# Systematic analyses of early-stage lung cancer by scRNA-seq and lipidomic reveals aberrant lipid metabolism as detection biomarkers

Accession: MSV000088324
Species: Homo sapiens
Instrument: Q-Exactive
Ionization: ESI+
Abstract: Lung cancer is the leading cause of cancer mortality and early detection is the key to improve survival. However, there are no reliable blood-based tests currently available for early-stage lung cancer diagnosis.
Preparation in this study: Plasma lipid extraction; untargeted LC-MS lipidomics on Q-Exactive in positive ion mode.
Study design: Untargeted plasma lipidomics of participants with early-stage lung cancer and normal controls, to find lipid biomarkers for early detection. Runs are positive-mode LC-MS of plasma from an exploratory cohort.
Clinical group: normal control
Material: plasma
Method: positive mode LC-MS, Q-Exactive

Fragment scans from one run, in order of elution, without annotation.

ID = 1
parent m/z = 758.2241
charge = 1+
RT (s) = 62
m/z (Th)|RA [%]
55.8926|5
73.0292|8
73.0476|47
85.9448|5
91.0581|74
91.9308|7
125.1438|6
149.0454|13
167.0558|47
184.0734|44
225.0430|23
239.0950|23
281.0527|11
283.0317|12
285.0099|9
299.0620|100
344.9778|10
355.0683|8
359.0305|13
429.0911|23
503.1085|28

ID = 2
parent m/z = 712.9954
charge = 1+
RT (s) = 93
m/z (Th)|RA [%]
71.0379|20
88.0644|21
90.0614|5
91.9298|7
177.0438|83
179.0409|100
181.0379|28
264.9891|4
283.0503|29
285.0471|88
287.0445|48
289.0390|4
336.0542|15
338.0504|56
340.0475|42
342.0464|8
351.3539|4
354.9285|7
391.0536|5
393.0508|9
490.8683|4
494.5719|4
625.0154|8
669.0013|17

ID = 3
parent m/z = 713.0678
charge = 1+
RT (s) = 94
m/z (Th)|RA [%]
71.0379|17
73.0350|10
88.0642|21
90.0611|5
91.9304|4
177.0437|84
179.0408|100
181.0382|14
194.0698|2
232.0434|8
283.0505|35
285.0477|67
287.0447|38
289.0413|4
324.0032|3
336.0539|19
338.0506|58
340.0486|43
342.0456|8
391.0567|8
393.0506|14
446.0540|3
536.4545|2
625.0046|4
668.9940|3
670.0095|2

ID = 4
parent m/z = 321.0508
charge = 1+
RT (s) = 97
m/z (Th)|RA [%]
55.0552|4
71.0500|5
83.0499|48
97.0056|2
113.0004|21
127.0159|22
165.0314|20
179.0471|4
183.0421|2
195.0421|100
196.0456|6
321.0504|33

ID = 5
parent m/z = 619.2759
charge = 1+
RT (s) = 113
m/z (Th)|RA [%]
59.0613|26
88.1128|2
184.0738|2
321.1314|100
322.1346|13

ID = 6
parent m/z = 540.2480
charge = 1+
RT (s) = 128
m/z (Th)|RA [%]
55.0218|5
55.0552|3
57.0706|2
59.0611|2
74.0973|3
83.0499|34
104.1076|4
113.0004|8
127.0159|5
165.0314|13
179.0466|2
181.0266|14
184.0738|6
189.0315|11
195.0422|86
196.0454|3
227.0476|3
245.0942|4
283.1095|2
313.1204|10
369.1827|8
383.0632|3
439.1289|32
440.1334|3
495.1919|100
496.1957|18
540.2495|11

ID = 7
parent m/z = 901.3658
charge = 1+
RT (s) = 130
m/z (Th)|RA [%]
437.1943|14
438.1982|5
487.1634|100
488.1672|15

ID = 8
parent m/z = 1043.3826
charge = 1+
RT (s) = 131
m/z (Th)|RA [%]
127.0159|5
189.0321|3
195.0421|2
227.0679|2
249.0501|2
517.1740|100
518.1772|17
549.2001|77
550.2036|12

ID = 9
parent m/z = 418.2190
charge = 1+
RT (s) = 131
m/z (Th)|RA [%]
59.0613|3
91.0549|4
107.0862|3
119.0861|100
120.0893|69
121.0927|18
135.0807|3
136.0842|2
189.0316|6
245.0941|5

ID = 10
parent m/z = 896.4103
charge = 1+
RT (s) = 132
m/z (Th)|RA [%]
83.0499|9
91.9323|8
107.0859|2
117.0103|10
119.0860|47
120.0895|6
135.0810|13
175.0159|12
181.0270|6
275.0686|6
313.1211|2
331.1307|31
332.1356|2
369.1839|3
377.0927|11
387.1937|22
388.1983|2
409.1169|7
415.2129|15
416.2173|5
433.1548|37
434.1568|3
465.1812|100
466.1847|14

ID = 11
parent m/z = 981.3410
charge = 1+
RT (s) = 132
m/z (Th)|RA [%]
91.9334|2
195.0423|2
487.1632|42
488.1673|7
517.1738|100
518.1773|19

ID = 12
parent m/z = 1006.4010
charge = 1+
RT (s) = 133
m/z (Th)|RA [%]
83.0499|17
113.0003|4
127.0161|4
165.0315|7
181.0265|11
189.0315|5
195.0422|44
313.1204|6
369.1826|8
439.1289|27
440.1333|2
495.1920|100
496.1970|13

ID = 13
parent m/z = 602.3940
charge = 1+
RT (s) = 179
m/z (Th)|RA [%]
59.0613|4
60.0817|3
86.0972|15
104.1076|4
125.0002|8
184.0737|100
185.0774|3
544.3412|19
545.3444|5

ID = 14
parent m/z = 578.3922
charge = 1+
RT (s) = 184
m/z (Th)|RA [%]
60.0817|3
86.0972|13
104.1077|3
125.0003|7
184.0737|100
185.0773|3
520.3412|20
521.3452|4

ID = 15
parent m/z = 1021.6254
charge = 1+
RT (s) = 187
m/z (Th)|RA [%]
86.0972|15
104.1078|3
125.0003|9
184.0738|100
185.0774|3
520.3409|30
521.3442|6

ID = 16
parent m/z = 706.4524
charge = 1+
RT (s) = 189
m/z (Th)|RA [%]
57.0708|5
59.0613|5
91.9313|5
188.0837|3
203.1071|19
259.1696|100
260.1729|11

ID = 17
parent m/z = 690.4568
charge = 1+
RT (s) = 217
m/z (Th)|RA [%]
57.0708|3
188.0835|3
203.1071|17
259.1696|100
260.1730|12

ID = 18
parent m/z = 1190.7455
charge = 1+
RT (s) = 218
m/z (Th)|RA [%]
85.1019|3
86.0972|15
95.0861|3
104.1075|5
109.1018|2
146.9820|53
257.2491|2
313.2742|27
314.2775|3
459.2487|35
460.2519|6
518.3228|100
519.3262|17

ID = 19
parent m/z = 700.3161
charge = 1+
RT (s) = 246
m/z (Th)|RA [%]
57.0708|3
59.0613|4
83.0499|4
147.1171|3
337.0243|4
338.0271|4
339.0296|4
526.1833|2
527.1875|5
582.2465|3
583.2493|9
584.2514|3
638.3120|3
639.3126|13
640.3159|6
659.2883|100
660.2916|27

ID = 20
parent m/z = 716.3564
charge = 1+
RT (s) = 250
m/z (Th)|RA [%]
59.0500|3
71.0863|2
73.0293|5
80.9487|4
91.9274|9
91.9339|12
103.0396|100
133.0860|4
147.0657|3
174.9716|2
235.1183|4
284.0168|2
315.1284|56
316.1325|9
359.1513|3
459.2243|2
584.9703|3
651.5220|2
659.2826|3
716.3557|28

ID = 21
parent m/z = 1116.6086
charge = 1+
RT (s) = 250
m/z (Th)|RA [%]
81.0704|4
91.9294|3
95.0864|4
97.1021|3
104.1078|5
155.0102|3
184.0741|9
204.1243|2
242.2921|2
308.2964|4
325.3401|3
339.2900|82
340.2939|5
434.3971|3
439.7100|3
462.2968|22
480.3098|100
481.3124|15
503.5832|3
609.0805|2
731.5429|3

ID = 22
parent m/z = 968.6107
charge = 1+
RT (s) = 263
m/z (Th)|RA [%]
82.0296|4
83.0500|22
91.9273|9
91.9329|21
125.0002|5
170.9037|5
181.0265|39
184.0733|5
227.0482|7
283.1113|7
283.2644|18
300.1452|8
300.2912|9
300.3273|18
313.1208|24
369.1833|29
557.2038|9
604.4564|5
613.2712|22
669.3315|100
670.3308|28
675.0523|6
691.3132|11
739.8735|5
789.9745|5

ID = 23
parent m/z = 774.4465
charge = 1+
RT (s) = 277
m/z (Th)|RA [%]
73.0769|5
74.0973|100
75.1006|2
83.0499|6
189.0315|14
241.0624|5
245.0943|8
401.2092|12
701.3584|13
702.3609|3
774.4447|5

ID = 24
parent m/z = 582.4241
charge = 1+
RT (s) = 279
m/z (Th)|RA [%]
59.0613|3
60.0816|3
86.0971|14
91.9309|3
104.1076|2
125.0002|6
184.0737|100
185.0774|3
524.3724|24
525.3738|5

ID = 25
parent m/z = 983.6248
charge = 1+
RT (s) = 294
m/z (Th)|RA [%]
91.9332|6
184.0737|7
188.0836|5
203.1070|25
204.1103|5
259.1694|100
259.1973|2
260.1729|24

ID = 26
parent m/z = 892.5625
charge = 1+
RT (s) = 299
m/z (Th)|RA [%]
91.9297|5
104.1076|6
163.0392|59
164.0432|2
184.0744|7
203.1069|22
219.1019|100
219.1750|11
220.1054|10
259.1696|99
260.1734|11
541.2769|2
745.3925|7
763.4064|3
892.5549|8

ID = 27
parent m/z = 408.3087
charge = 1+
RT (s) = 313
m/z (Th)|RA [%]
57.0706|2
81.0193|100
89.0603|5
94.0270|42
95.0350|5
108.0426|8
113.0088|3
122.0580|6
136.0736|8
137.0813|2
150.0892|11
164.1049|12
178.1206|14
192.1365|9
206.1521|11
220.1674|4
221.1753|39
222.1806|6
236.1621|16
248.1618|6
250.1781|87
251.1811|10
266.1729|28
267.1763|3
362.3040|7
363.3081|2
391.3439|4
406.2934|7

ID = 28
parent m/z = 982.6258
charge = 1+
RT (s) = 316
m/z (Th)|RA [%]
163.0392|5
184.0739|3
188.0837|5
203.1070|23
219.1021|7
219.1745|3
259.1696|100
260.1731|10
555.2236|3

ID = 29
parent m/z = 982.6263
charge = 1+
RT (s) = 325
m/z (Th)|RA [%]
91.9294|3
184.0736|2
188.0835|4
203.1070|22
219.1743|3
259.1697|100
260.1731|10

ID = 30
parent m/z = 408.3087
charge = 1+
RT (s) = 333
m/z (Th)|RA [%]
59.0612|6
73.0292|3
81.0193|100
89.0605|3
91.9323|9
94.0270|40
108.0426|9
122.0583|7
133.0866|2
136.0737|11
150.0891|12
164.1059|13
178.1210|12
192.1367|9
206.1517|13
220.1680|3
221.1753|40
222.1801|2
236.1627|17
248.1634|3
249.1690|2
250.1783|73
250.2046|2
251.1825|8
266.1729|14
267.1762|2
362.3032|7
